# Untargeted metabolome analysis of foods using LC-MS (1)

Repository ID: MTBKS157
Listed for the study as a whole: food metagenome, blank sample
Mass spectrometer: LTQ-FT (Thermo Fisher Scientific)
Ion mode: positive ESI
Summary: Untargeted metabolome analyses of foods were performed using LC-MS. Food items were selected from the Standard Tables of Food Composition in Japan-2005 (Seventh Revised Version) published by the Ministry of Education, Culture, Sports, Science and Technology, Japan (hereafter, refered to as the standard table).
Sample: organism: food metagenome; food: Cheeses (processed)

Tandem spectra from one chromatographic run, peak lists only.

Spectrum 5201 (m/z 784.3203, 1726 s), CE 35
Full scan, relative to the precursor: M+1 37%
• 617.476  327
• 686.465  10000
• 766.360  394

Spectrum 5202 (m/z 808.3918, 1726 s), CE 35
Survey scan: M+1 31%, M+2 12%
• 323.151  820
• 373.331  3833
• 408.388  1400
• 436.316  10000
• 653.482  940
• 661.388  1428
• 671.492  2966
• 773.602  3032
• 790.406  2367
• 791.431  2369

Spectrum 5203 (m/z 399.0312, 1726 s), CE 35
• 133.016  381
• 229.161  686
• 345.163  734
• 348.406  911
• 350.231  309
• 372.712  306
• 373.425  1716
• 380.556  10000
• 381.765  362

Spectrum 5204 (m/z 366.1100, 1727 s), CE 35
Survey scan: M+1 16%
• 278.077  814
• 301.975  1965
• 307.876  2312
• 315.881  453
• 323.036  526
• 333.690  807
• 348.312  3071
• 349.119  10000
• 355.006  662
• 357.187  7285

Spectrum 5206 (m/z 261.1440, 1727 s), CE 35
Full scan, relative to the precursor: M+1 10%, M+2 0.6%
• 243.168  10000

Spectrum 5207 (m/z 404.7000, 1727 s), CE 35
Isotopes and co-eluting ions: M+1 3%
• 130.012  214
• 148.043  1104
• 226.047  312
• 331.190  2103
• 356.007  2600
• 373.246  10000
• 392.922  230
• 395.154  363
• 395.959  4392

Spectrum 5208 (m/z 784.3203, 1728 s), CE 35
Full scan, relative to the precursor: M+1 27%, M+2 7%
• 417.394  242
• 617.498  270
• 686.426  10000
• 766.476  336

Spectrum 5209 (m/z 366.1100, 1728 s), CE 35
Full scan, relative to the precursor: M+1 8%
• 302.360  212
• 348.953  10000
• 357.197  1931

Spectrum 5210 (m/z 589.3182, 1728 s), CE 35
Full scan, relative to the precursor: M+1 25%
• 216.110  2703
• 227.043  1178
• 276.084  1178
• 346.201  2333
• 363.167  10000
• 424.279  1254
• 442.219  3638
• 554.358  964
• 571.384  4558
• 572.386  2014

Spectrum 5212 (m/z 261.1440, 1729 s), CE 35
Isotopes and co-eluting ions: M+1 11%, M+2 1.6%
• 243.087  10000

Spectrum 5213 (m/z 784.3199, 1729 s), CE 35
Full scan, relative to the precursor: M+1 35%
• 617.489  409
• 686.527  10000
• 766.345  401

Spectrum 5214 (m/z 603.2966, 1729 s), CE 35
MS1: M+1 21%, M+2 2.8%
• 262.042  2688
• 358.251  2576
• 375.279  5044
• 438.155  2559
• 456.248  3147
• 470.283  4668
• 471.201  3120
• 568.221  4573
• 585.251  8384
• 586.342  10000

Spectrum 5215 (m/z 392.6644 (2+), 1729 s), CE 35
• 334.821  278
• 343.702  10000
• 417.306  243

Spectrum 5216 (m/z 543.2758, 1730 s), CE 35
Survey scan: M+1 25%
• 226.097  264
• 373.204  10000
• 396.175  234
• 465.687  228
• 489.519  217
• 498.825  1705
• 499.843  247
• 509.651  256
• 525.321  344

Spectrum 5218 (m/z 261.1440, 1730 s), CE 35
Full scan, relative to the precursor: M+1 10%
• 243.082  10000

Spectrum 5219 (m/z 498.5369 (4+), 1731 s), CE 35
• 437.424  594
• 465.814  720
• 549.957  849
• 583.035  4822
• 620.721  10000
• 1944.684  279
• 1953.449  412
• 1981.867  458
• 1985.483  717
• 1987.823  408

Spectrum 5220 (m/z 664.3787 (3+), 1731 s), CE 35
• 582.986  2477
• 614.930  751
• 620.811  10000
• 647.224  1461
• 653.180  1729
• 824.411  630
• 873.649  1628
• 874.375  1840
• 930.568  1681
• 1961.151  1039

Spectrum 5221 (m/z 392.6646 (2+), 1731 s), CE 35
• 334.845  233
• 343.756  10000
• 417.418  225

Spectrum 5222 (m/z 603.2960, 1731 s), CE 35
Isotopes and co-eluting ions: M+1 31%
• 262.150  5015
• 358.182  4778
• 375.215  7163
• 438.205  3538
• 456.234  4146
• 470.226  5391
• 471.224  3584
• 568.199  4905
• 585.231  10000
• 586.260  9688

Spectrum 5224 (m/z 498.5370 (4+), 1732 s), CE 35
• 437.464  677
• 465.793  876
• 550.103  677
• 583.073  4707
• 620.745  10000
• 1902.535  545
• 1967.494  280
• 1987.164  236

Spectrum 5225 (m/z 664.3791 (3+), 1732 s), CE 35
• 550.149  561
• 583.052  3428
• 614.871  771
• 620.744  10000
• 647.267  1698
• 652.918  778
• 653.540  696
• 824.254  546
• 873.901  2878
• 930.384  1553

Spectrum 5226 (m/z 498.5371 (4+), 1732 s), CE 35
• 437.367  438
• 465.723  793
• 549.948  784
• 582.934  4099
• 614.340  218
• 620.652  10000
• 621.324  253
• 1953.229  567

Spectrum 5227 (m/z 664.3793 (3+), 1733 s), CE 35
• 582.975  2822
• 614.798  1060
• 620.681  10000
• 646.995  1444
• 647.619  961
• 652.986  1255
• 873.613  1974
• 874.259  1801
• 930.477  1838
• 1990.130  730

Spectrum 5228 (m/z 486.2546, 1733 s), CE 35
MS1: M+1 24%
• 211.129  1148
• 241.113  1976
• 258.172  8833
• 259.101  5776
• 276.178  4443
• 321.226  621
• 339.273  1089
• 373.213  10000
• 468.290  1532
• 469.339  541

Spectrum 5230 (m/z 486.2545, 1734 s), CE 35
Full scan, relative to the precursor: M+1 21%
• 211.111  1128
• 226.091  490
• 241.064  1729
• 258.124  8477
• 259.153  6055
• 276.177  4065
• 339.301  1130
• 373.265  10000
• 468.301  1368
• 469.390  729

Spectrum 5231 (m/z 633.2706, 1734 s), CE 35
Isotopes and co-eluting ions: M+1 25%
• 260.151  1178
• 356.086  1320
• 374.167  1713
• 423.264  1343
• 441.122  1674
• 451.078  1862
• 459.258  1409
• 469.201  8218
• 487.219  10000
• 615.237  6592

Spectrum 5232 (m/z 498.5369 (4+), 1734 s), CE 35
• 437.391  496
• 465.718  662
• 549.993  548
• 583.064  4976
• 614.593  280
• 620.729  10000
• 1978.252  359

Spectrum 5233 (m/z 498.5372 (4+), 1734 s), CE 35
• 437.469  482
• 465.663  792
• 549.928  590
• 582.968  4375
• 620.651  10000
• 1972.120  204

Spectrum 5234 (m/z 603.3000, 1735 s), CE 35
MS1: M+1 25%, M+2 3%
• 262.110  3518
• 358.176  3193
• 375.234  4973
• 438.132  2722
• 456.226  3303
• 470.197  3579
• 567.459  2350
• 568.237  4766
• 585.310  6914
• 586.245  10000

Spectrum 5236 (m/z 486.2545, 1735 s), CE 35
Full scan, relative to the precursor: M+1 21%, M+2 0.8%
• 211.009  1262
• 226.068  547
• 240.945  1720
• 258.117  7070
• 259.146  6055
• 276.108  3503
• 339.208  1326
• 373.285  10000
• 468.320  1360
• 469.275  630
